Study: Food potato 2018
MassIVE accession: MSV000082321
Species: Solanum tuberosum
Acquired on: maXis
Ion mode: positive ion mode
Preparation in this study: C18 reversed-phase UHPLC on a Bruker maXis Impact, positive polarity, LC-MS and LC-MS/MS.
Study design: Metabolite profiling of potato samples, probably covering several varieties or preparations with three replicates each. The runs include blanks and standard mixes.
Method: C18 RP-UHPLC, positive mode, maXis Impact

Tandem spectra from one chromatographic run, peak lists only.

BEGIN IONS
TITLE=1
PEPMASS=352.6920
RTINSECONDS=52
188.0706 33
164.0422 52
163.0386 999
145.0283 159
135.0436 185
117.0332 41
END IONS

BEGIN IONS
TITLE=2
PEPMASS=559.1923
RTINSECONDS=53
206.1000 36
205.0969 283
189.0736 133
188.0703 999
159.0912 33
146.0596 106
END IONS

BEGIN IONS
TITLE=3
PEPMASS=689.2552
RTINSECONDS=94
308.0832 84
307.0806 131
218.0981 171
217.0968 999
147.0430 60
145.0818 128
144.0801 953
END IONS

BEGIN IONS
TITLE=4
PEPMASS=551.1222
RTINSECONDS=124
430.0768 43
429.0714 186
411.0591 105
393.0453 75
387.0554 32
374.0731 35
273.0269 78
255.0177 53
249.0284 47
231.0182 32
164.0416 115
163.0384 999
145.0272 87
135.0431 54
END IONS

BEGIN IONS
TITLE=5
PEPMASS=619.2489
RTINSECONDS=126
558.0158 336
540.0044 999
529.3013 142
477.9880 400
475.9924 234
455.9864 179
415.9711 170
413.9751 160
393.9702 208
266.1576 180
265.1541 984
166.0856 363
163.0384 421
72.0810 113
END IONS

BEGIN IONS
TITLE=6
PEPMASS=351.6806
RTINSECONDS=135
164.0417 42
163.0378 999
156.0754 82
145.0276 147
136.0749 128
135.0430 184
117.0325 52
110.0702 58
END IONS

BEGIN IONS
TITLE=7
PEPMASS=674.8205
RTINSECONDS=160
674.8190 118
480.1671 243
463.1409 145
371.2358 201
354.2096 251
317.1046 163
278.1100 457
261.0838 168
250.1155 175
233.0893 350
202.0794 160
175.1169 148
147.0418 120
136.0738 999
END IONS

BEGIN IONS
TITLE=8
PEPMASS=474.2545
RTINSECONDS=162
474.2542 545
457.2305 33
293.1825 47
236.1249 92
223.1129 141
222.1095 999
165.0524 116
123.0421 109
END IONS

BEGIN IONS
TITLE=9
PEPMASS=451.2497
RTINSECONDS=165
277.1519 34
263.1355 100
249.1565 110
236.1426 55
235.1403 316
189.1200 100
137.0767 101
136.0732 999
129.1012 38
120.0789 33
110.0707 31
86.0951 75
72.0799 44
END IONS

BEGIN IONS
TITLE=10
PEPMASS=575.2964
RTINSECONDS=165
413.2342 68
385.2384 107
316.1456 87
301.1545 157
300.1514 999
229.1149 260
202.1237 55
201.1203 528
186.1284 46
185.1256 431
163.0691 135
158.1344 51
157.1311 570
86.0955 120
END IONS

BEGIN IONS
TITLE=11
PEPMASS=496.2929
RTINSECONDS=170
496.2911 219
456.2508 379
352.7039 235
343.1671 219
326.1380 255
147.1107 380
136.0736 490
130.0845 268
129.1002 999
120.0763 235
110.0696 237
86.0944 566
84.0794 353
70.0634 193
END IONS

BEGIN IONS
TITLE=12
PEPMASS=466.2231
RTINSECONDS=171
336.1148 98
246.1415 77
229.1142 105
221.0893 145
212.0891 219
194.0974 116
193.0940 831
187.1043 147
166.0833 116
141.0999 158
137.0759 90
136.0731 999
129.0994 120
86.0945 69
END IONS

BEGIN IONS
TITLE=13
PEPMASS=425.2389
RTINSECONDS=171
404.2233 77
276.1667 136
222.1199 78
207.1094 280
205.0936 138
200.1357 137
183.1096 136
173.1261 90
147.0733 230
130.0471 221
129.0998 999
120.0788 325
86.0950 435
84.0794 175
END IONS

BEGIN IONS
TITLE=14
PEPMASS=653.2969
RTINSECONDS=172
557.3148 117
556.3135 294
385.2497 339
368.2234 206
293.0960 172
279.0933 158
229.1145 222
202.1211 124
201.1198 999
183.1096 231
175.1159 178
147.0410 274
136.0730 912
129.0987 109
END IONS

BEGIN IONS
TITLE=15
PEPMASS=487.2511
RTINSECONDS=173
293.0976 269
201.1195 53
173.1257 169
156.0737 104
148.0442 68
147.0409 999
136.0728 114
129.0997 75
120.0795 33
110.0693 39
72.0796 30
END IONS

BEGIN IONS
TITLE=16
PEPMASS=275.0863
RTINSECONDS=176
187.0721 101
185.0065 85
173.0560 255
169.0535 85
151.0365 110
147.0410 999
124.9889 79
123.0426 146
120.0759 169
119.0461 479
116.9829 86
107.0471 396
91.0519 112
83.0471 207
END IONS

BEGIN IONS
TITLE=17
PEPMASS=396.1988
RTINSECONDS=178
385.2490 77
359.2328 67
342.2092 69
254.1557 126
237.1298 149
193.0922 61
185.0998 111
183.1451 128
145.0590 72
136.0726 999
129.1000 100
120.0782 77
119.0455 63
70.0640 60
END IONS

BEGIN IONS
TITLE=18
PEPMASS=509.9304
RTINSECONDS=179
229.1156 209
217.0774 186
201.1203 304
181.0475 187
177.0515 189
171.0737 208
156.0750 151
136.0727 485
130.0833 181
129.0993 999
120.0792 304
110.0692 330
86.0944 362
84.0790 271
END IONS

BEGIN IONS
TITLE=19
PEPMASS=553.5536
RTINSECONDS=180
355.1909 113
326.1631 132
317.0604 104
240.1302 127
227.0968 201
226.1499 182
201.1191 206
187.1396 277
173.1244 164
163.0686 147
129.0995 999
102.0524 95
86.0944 243
84.0785 101
END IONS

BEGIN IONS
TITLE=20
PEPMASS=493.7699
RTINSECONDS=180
317.0599 324
240.1295 263
201.1191 598
183.1446 170
147.0731 210
147.0414 381
137.0594 196
136.0731 399
130.0465 262
129.0987 999
120.0779 467
110.0677 332
86.0950 450
84.0784 258
END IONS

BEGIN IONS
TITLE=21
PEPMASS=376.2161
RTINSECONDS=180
233.1593 273
205.0893 39
188.0668 97
143.1139 32
141.0995 35
136.0725 33
129.0989 126
121.0809 71
120.0779 999
116.0682 269
110.0688 47
86.0950 247
84.0800 36
70.0646 50
END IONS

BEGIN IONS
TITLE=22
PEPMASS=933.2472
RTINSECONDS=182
933.2479 87
772.2013 75
771.1978 175
480.1119 37
479.1084 147
318.0623 176
317.0590 999
END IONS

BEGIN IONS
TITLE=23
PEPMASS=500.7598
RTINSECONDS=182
400.1878 158
244.1037 102
186.0832 155
177.0506 349
175.1145 139
170.0561 251
160.0919 112
159.0881 999
158.0885 105
157.1301 332
132.0779 131
130.0622 135
129.0995 103
86.0949 158
END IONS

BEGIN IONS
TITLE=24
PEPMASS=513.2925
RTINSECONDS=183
325.1800 999
308.1540 949
307.1700 267
291.1269 201
266.1443 752
221.1243 231
220.1393 304
212.0981 493
211.1393 411
195.0718 494
184.1034 266
183.1450 490
125.0672 212
86.0944 281
END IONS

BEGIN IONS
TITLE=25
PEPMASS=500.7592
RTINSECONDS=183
323.1066 298
186.0839 148
177.0505 999
175.1138 100
170.0561 148
160.0902 92
159.0882 726
157.1290 204
145.0244 128
132.0770 110
130.0619 124
129.0998 219
129.0614 102
86.0940 183
END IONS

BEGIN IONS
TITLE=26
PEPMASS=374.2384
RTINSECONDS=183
348.2147 135
347.2122 513
304.1699 237
276.1758 418
260.1536 155
259.1494 999
217.1294 276
157.1042 268
129.0992 833
120.0779 780
112.0837 334
110.0682 160
86.0947 567
84.0790 323
END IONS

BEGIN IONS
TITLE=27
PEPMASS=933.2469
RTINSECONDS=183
933.2462 82
772.2006 74
771.1961 169
480.1117 38
479.1082 152
321.0536 49
318.0619 175
317.0587 999
293.0959 41
147.0397 38
END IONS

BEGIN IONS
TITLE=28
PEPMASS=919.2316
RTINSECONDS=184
919.2308 91
758.1841 67
757.1813 154
466.0964 39
465.0930 162
304.0466 157
303.0434 999
END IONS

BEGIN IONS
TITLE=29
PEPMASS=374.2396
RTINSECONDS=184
347.2133 521
304.1707 207
287.1454 202
276.1761 389
260.1527 131
259.1491 999
244.1400 131
217.1288 346
157.1053 257
129.0991 879
120.0778 679
112.0842 317
86.0943 526
84.0792 457
END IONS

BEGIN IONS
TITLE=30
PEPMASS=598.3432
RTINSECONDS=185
598.3427 840
524.3136 111
523.3135 420
505.3020 121
495.3174 131
410.2314 107
392.2194 62
197.1244 178
187.1232 102
186.1195 999
136.0719 61
130.1017 58
129.0987 986
84.0790 96
END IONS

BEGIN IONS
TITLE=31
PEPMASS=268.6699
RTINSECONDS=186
224.1698 44
197.1601 98
152.1400 116
147.0416 198
137.0751 62
136.0726 999
130.1014 38
129.0989 540
119.0459 437
118.0618 39
107.0470 78
91.0524 413
86.0948 112
84.0794 506
END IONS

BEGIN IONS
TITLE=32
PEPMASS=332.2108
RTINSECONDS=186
219.1292 697
201.1199 197
183.1088 60
174.1273 84
173.1237 920
155.1145 80
137.0213 68
133.1016 62
132.0990 842
129.0986 134
123.0407 70
120.0794 118
110.0678 68
86.0947 999
END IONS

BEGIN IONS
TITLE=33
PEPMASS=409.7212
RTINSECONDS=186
385.2483 95
295.1599 128
254.1549 154
237.1283 104
199.1761 546
182.0777 126
165.0510 128
159.0869 110
144.0737 99
136.0724 999
129.0991 209
120.0778 198
86.0947 917
84.0792 93
END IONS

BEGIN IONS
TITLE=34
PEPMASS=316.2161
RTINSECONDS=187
203.1355 243
188.0661 791
185.1234 90
159.0878 460
157.1305 470
146.0563 329
144.0778 199
136.0706 95
132.0987 553
132.0779 143
129.0999 115
120.0792 280
110.0691 132
86.0950 999
END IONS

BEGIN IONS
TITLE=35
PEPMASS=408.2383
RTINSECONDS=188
278.1127 110
277.1139 270
276.1275 456
231.1078 232
208.0911 114
199.1754 312
182.0769 118
166.0824 517
136.0716 430
131.1147 285
129.0985 107
120.0775 517
86.0944 999
84.0428 112
END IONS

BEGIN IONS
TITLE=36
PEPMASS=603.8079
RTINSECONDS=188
603.8081 925
327.1962 300
280.1234 243
243.0909 254
214.1135 851
186.1193 999
147.1086 448
130.0824 319
129.0985 705
129.0620 213
120.0777 382
114.0516 261
102.0525 392
86.0944 226
END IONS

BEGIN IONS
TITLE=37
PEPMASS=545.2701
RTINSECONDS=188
427.1720 269
360.2161 542
346.1162 310
328.1055 485
315.1751 518
298.1489 625
245.0712 461
217.0763 351
215.0968 707
187.1023 636
159.0876 953
133.0581 265
129.0993 999
72.0796 290
END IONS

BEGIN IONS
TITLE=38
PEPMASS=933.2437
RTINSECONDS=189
933.2444 125
772.1986 80
771.1952 185
480.1105 44
479.1071 179
318.0613 171
317.0580 999
END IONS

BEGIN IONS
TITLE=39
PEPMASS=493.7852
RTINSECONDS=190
333.0516 746
317.0575 995
281.1401 244
249.0850 222
214.0493 251
213.1543 639
185.1599 999
182.0777 180
157.0920 251
147.0395 332
136.0711 299
129.0977 395
120.0776 299
86.0947 263
END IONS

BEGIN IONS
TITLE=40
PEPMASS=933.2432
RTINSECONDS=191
933.2427 127
772.1971 82
771.1941 187
480.1097 48
479.1065 195
318.0608 190
317.0576 999
END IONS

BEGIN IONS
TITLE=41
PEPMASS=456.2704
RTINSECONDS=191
422.2178 712
342.2307 465
325.1785 449
308.1521 999
266.1423 882
221.1233 839
220.1378 637
211.1384 505
195.0711 786
184.1023 381
183.1444 998
136.0721 501
125.0673 375
86.0947 555
END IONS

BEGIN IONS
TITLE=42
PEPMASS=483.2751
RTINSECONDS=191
329.2179 114
328.2149 642
317.0564 154
296.1171 117
226.1492 490
197.1233 562
189.0828 240
171.0719 186
170.1317 96
169.1284 999
144.0610 102
129.0988 381
126.0510 216
70.0648 98
END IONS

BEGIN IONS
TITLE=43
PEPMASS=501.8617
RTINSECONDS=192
421.2447 607
358.7177 547
257.1562 340
247.1378 291
224.0976 284
219.1428 353
197.1234 534
187.0661 436
175.1139 581
169.1286 999
169.0564 353
159.0733 272
129.0991 508
120.0778 332
END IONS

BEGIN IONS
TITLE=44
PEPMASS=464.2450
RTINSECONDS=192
318.0621 138
317.0574 999
302.0356 61
171.1088 48
156.0708 84
148.0421 31
147.0400 407
143.1145 81
136.0714 107
129.0984 54
120.0779 58
119.0451 40
110.0691 49
86.0937 35
END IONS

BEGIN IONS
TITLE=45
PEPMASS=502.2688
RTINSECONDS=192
421.2446 556
358.7177 331
296.1888 338
257.1542 393
247.1377 365
224.0970 360
219.1436 320
197.1234 763
187.0663 419
175.1141 679
169.1286 999
159.0728 275
129.0985 428
120.0769 459
END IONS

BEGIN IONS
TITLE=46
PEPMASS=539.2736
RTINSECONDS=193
450.2737 50
353.2187 51
249.1521 84
227.0974 57
197.1226 53
189.1181 139
169.1282 87
137.0752 98
136.0718 999
129.0990 232
119.0457 51
86.0939 208
84.0785 130
70.0645 53
END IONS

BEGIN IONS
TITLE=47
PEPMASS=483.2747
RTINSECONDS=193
328.2129 162
318.0589 170
317.0575 999
226.1492 230
197.1237 153
169.1282 439
136.0721 188
129.0986 540
126.0529 104
120.0767 140
102.0530 101
86.0938 137
84.0790 142
70.0647 136
END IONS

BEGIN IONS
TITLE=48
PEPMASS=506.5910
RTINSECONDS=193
491.2498 190
455.2133 301
358.1628 664
341.1377 279
326.1622 315
313.1418 184
226.1116 174
187.1019 225
183.1439 175
147.0728 355
130.0462 440
129.0982 999
120.0775 339
84.0789 327
END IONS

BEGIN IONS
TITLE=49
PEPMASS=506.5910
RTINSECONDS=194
491.2480 155
455.2130 217
358.1635 530
341.1365 236
326.1627 314
276.1624 159
207.1075 190
187.1027 234
183.1443 179
147.0716 294
130.0458 375
129.0981 999
120.0773 311
84.0794 313
END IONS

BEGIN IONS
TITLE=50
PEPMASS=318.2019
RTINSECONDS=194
292.1557 44
224.1689 48
214.1870 42
197.1600 79
195.1471 41
136.0721 466
130.1006 69
129.0976 999
120.0769 52
119.0457 98
91.0523 54
86.0951 62
84.0777 330
72.0790 48
END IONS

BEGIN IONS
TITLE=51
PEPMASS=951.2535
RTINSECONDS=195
479.1062 57
359.0660 41
336.0706 177
335.0676 999
318.0603 54
317.0572 322
294.0974 100
293.0943 639
275.0842 73
210.0420 60
209.0388 533
167.0293 302
148.0431 60
147.0397 631
END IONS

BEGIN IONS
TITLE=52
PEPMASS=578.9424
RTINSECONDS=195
516.2411 120
358.1626 124
326.1625 127
201.1184 228
183.1444 220
175.1160 185
174.1255 125
173.1238 999
165.0964 134
136.0701 328
129.0995 501
120.0772 525
110.0678 340
84.0780 189
END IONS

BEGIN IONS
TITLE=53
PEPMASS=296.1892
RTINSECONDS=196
270.1749 34
200.1341 60
183.1073 35
148.0428 90
147.0393 110
130.1015 48
129.0987 641
121.0811 98
120.0774 999
120.0492 38
104.0539 38
103.0508 170
86.0959 41
84.0785 149
END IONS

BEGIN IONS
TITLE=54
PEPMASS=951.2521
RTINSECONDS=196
479.1042 62
336.0705 176
335.0670 999
331.0716 127
318.0605 62
317.0572 381
294.0988 113
293.0937 701
275.0837 81
210.0419 74
209.0388 620
167.0291 347
148.0428 70
147.0395 749
END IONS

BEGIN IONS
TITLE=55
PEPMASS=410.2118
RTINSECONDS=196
254.1549 146
237.1281 187
215.1334 84
197.1221 102
193.0930 105
185.0985 96
169.0941 135
147.1080 83
141.0967 112
136.0721 999
129.0992 292
120.0779 377
86.0947 148
84.0777 121
END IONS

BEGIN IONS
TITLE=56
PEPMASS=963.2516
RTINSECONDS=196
963.2524 114
802.2065 67
801.2025 157
480.1078 42
479.1061 179
318.0608 173
317.0571 999
293.0948 55
147.0397 52
END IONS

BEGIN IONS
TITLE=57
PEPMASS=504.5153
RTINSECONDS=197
317.0562 127
276.1653 123
227.0973 136
213.1538 205
187.1022 209
185.1600 326
147.0403 153
136.0728 324
129.0985 999
120.0771 346
110.0685 128
86.0941 319
84.0787 265
84.0426 126
END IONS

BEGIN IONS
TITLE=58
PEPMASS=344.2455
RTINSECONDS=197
231.1640 184
213.1540 102
186.1630 70
185.1597 934
132.0985 80
87.0968 55
86.0943 999
72.0793 327
END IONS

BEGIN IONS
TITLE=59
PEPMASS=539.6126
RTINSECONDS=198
472.3118 291
457.2281 274
386.1582 220
326.1617 220
201.1159 193
173.1235 203
147.0720 279
136.0718 417
130.0465 255
129.0983 999
120.0770 477
110.0678 183
86.0950 273
84.0794 304
END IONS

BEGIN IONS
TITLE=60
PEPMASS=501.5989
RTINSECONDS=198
362.1974 314
331.0740 492
226.1485 236
197.1227 292
187.1033 164
169.1290 430
147.0399 172
136.0727 315
129.0981 999
120.0773 721
110.0680 235
86.0942 448
84.0779 222
70.0644 162
END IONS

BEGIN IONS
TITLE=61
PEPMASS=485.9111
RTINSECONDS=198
317.0576 134
201.1181 159
185.1608 140
177.0485 122
173.1216 274
159.0846 182
147.0411 237
136.0718 537
130.1001 155
129.0986 999
120.0773 299
110.0678 271
86.0937 439
84.0790 229
END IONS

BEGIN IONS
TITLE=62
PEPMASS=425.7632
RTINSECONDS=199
329.2176 140
328.2157 670
254.1431 171
231.1651 197
226.1491 707
211.1374 151
197.1237 513
185.0880 510
183.1437 477
169.1285 999
157.0930 794
129.0986 728
86.0949 230
70.0637 254
END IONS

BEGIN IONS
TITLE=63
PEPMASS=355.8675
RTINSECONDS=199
243.1417 53
226.1132 64
224.1701 53
197.1635 61
191.0760 51
186.1199 53
139.0843 57
136.0718 420
130.1012 69
129.0986 999
120.0756 54
113.0684 194
86.0939 110
84.0789 314
END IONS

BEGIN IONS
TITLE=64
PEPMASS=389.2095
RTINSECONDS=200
205.0907 135
189.0691 141
188.0655 999
170.0574 82
159.0875 137
157.1294 504
146.0558 213
144.0764 86
136.0710 58
129.0979 162
120.0770 137
110.0675 71
86.0943 281
84.0790 71
END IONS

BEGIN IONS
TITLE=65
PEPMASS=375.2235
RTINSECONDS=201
373.2731 84
292.1588 102
273.1173 150
270.1758 78
186.1196 208
169.0929 106
152.0669 125
146.0567 245
141.0983 210
136.0721 525
129.0989 999
127.0835 205
86.0944 190
84.0789 222
END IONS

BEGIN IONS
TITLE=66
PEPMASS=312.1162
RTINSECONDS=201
178.0538 92
177.0503 999
149.0555 202
146.0278 88
145.0246 982
117.0304 228
END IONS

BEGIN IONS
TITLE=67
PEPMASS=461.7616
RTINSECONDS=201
266.1545 345
251.1445 163
229.1135 160
215.0978 164
207.1071 303
187.1031 403
147.1094 180
143.1138 209
130.0846 167
129.0996 779
120.0776 999
110.0682 624
86.0947 521
84.0789 206
END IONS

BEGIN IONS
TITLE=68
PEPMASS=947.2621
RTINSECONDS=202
947.2595 105
786.2152 69
785.2109 156
494.1262 36
493.1230 171
332.0768 173
331.0737 999
317.0586 58
293.0948 41
END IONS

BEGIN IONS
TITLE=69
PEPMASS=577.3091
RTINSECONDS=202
571.3156 264
570.3127 827
491.2509 186
358.1654 253
326.1651 266
276.1647 201
207.1082 158
187.1032 223
185.1608 386
147.0729 362
130.0467 269
129.0991 999
120.0780 184
86.0948 181
END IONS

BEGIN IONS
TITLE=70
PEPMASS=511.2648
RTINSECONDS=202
455.2153 264
358.1649 588
341.1393 270
326.1639 328
313.1440 195
207.1075 210
201.1197 258
183.1441 189
147.0730 368
130.0465 340
129.0992 999
120.0774 304
86.0945 259
84.0791 360
END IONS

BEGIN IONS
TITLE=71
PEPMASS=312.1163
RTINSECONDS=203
178.0535 73
177.0506 966
149.0560 259
146.0288 79
145.0248 999
134.0327 33
117.0299 274
89.0367 39
END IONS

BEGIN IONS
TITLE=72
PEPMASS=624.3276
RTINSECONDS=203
622.0159 999
558.0046 37
539.9942 106
477.9794 41
136.0721 135
END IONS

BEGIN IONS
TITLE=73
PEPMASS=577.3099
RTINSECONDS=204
571.3153 202
570.3133 621
358.1649 220
326.1657 225
276.1651 179
187.1038 223
185.1610 342
183.1450 187
147.0729 320
130.0470 255
129.0993 999
120.0781 179
86.0948 191
84.0792 174
END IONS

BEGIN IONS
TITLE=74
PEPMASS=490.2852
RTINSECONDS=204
329.2196 211
328.2163 959
296.1180 216
231.1653 174
226.1504 999
211.1397 250
197.1240 550
189.0828 402
183.1454 770
171.0732 283
169.1295 768
129.0990 617
126.0519 351
70.0642 262
END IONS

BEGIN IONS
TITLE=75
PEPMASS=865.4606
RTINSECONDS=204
865.4600 999
792.9263 76
792.4272 88
759.8890 87
759.3856 96
742.8922 73
736.3830 83
570.3141 111
502.2876 73
456.2724 102
246.1393 94
185.1604 128
147.0729 96
129.0991 335
END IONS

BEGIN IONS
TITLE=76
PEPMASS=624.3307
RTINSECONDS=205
622.0163 999
558.0042 35
539.9949 107
477.9790 39
129.0992 38
END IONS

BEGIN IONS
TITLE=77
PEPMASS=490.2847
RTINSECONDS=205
328.2173 659
226.1513 704
218.0903 237
197.1235 380
183.1445 562
171.0728 250
170.0900 230
169.1296 515
129.1000 999
126.0518 248
120.0779 904
86.0947 406
84.0792 285
70.0645 273
END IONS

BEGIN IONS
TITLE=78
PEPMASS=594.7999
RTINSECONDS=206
594.8011 93
539.2486 94
486.7479 50
486.2474 137
425.2073 50
288.0506 155
287.0491 999
201.1198 57
136.0716 107
129.0990 212
120.0788 104
86.0947 83
84.0796 51
70.0634 50
END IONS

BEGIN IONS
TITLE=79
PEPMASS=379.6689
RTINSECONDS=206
279.1656 77
275.1194 90
247.1255 66
231.1187 120
219.1430 105
185.1603 72
176.1144 91
129.0988 120
121.0813 66
120.0782 999
110.0688 578
104.0513 142
102.0536 65
86.0943 67
END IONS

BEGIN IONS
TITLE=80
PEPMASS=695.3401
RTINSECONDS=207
590.3178 223
581.3090 530
580.8069 683
502.2892 227
327.1680 196
327.1229 436
326.1649 999
230.0724 848
211.1400 218
185.0515 217
183.1454 602
147.0733 592
130.0471 246
129.0994 500
END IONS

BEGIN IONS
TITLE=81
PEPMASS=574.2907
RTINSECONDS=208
316.1829 95
201.1180 467
185.1612 95
183.1456 177
183.1082 235
147.1110 90
137.0744 95
136.0725 999
130.0833 90
129.0987 406
120.0784 181
102.0519 139
86.0951 154
84.0790 105
END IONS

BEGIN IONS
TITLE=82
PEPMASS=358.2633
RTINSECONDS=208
253.1592 121
245.1802 219
227.1695 119
216.1178 405
202.1031 231
199.1764 505
177.0527 385
159.0638 275
145.0258 210
143.0905 179
129.0994 122
123.1132 112
120.0765 116
86.0950 999
END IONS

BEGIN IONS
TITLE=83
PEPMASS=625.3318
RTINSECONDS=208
623.0186 254
622.0167 999
558.0048 53
539.9946 123
477.9796 53
475.9809 30
393.9632 32
129.0993 36
120.0776 34
END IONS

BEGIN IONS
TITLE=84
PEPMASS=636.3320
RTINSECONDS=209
502.2874 228
491.2507 240
326.1650 315
293.1807 254
276.1651 246
229.1140 211
201.1192 343
185.1605 201
183.1449 219
147.0728 463
130.0473 289
129.0992 999
120.0778 322
86.0945 254
END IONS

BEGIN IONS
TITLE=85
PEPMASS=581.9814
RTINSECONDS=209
571.3154 265
570.3129 863
502.2878 186
491.2511 211
358.1654 235
326.1659 282
276.1648 195
201.1193 276
185.1608 392
147.0729 372
130.0467 261
129.0991 999
120.0778 173
86.0947 241
END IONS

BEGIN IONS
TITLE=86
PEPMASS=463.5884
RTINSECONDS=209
381.2043 344
326.1662 431
313.1440 225
294.1754 353
229.1140 268
207.1090 485
201.1188 843
185.1610 356
147.1095 541
130.0832 291
129.0988 999
120.0785 594
86.0947 457
84.0792 310
END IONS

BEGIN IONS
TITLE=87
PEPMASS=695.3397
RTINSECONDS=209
589.3080 264
588.8027 326
570.3153 241
327.1238 166
326.1648 673
230.0727 377
213.1562 185
185.1610 373
183.1456 295
147.1086 171
147.0730 269
129.0991 999
120.0780 321
86.0950 189
END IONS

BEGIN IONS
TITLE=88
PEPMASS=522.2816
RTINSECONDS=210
346.1688 96
309.1072 164
278.1083 393
261.0803 115
250.1149 149
233.0863 326
200.1356 99
159.0884 113
147.0399 100
141.0979 86
136.0722 999
129.0982 187
120.0782 166
86.0952 125
END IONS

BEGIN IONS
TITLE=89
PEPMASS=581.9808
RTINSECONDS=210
571.3151 221
570.3127 699
491.2511 194
358.1648 241
326.1653 267
276.1649 188
201.1190 271
185.1606 368
147.0728 332
130.0467 247
129.0990 999
120.0779 172
86.0948 281
84.0790 165
END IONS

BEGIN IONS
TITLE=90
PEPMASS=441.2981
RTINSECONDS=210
230.1520 35
229.1494 276
214.1580 66
213.1550 588
186.1638 113
185.1606 999
116.0678 383
86.0946 263
72.0796 33
END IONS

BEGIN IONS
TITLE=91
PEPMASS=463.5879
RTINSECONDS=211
367.2292 182
366.2273 688
317.0577 176
207.1061 185
201.1180 455
170.0560 216
159.0875 357
147.1108 187
136.0718 240
130.0825 239
129.0995 999
120.0780 469
86.0942 613
84.0803 196
END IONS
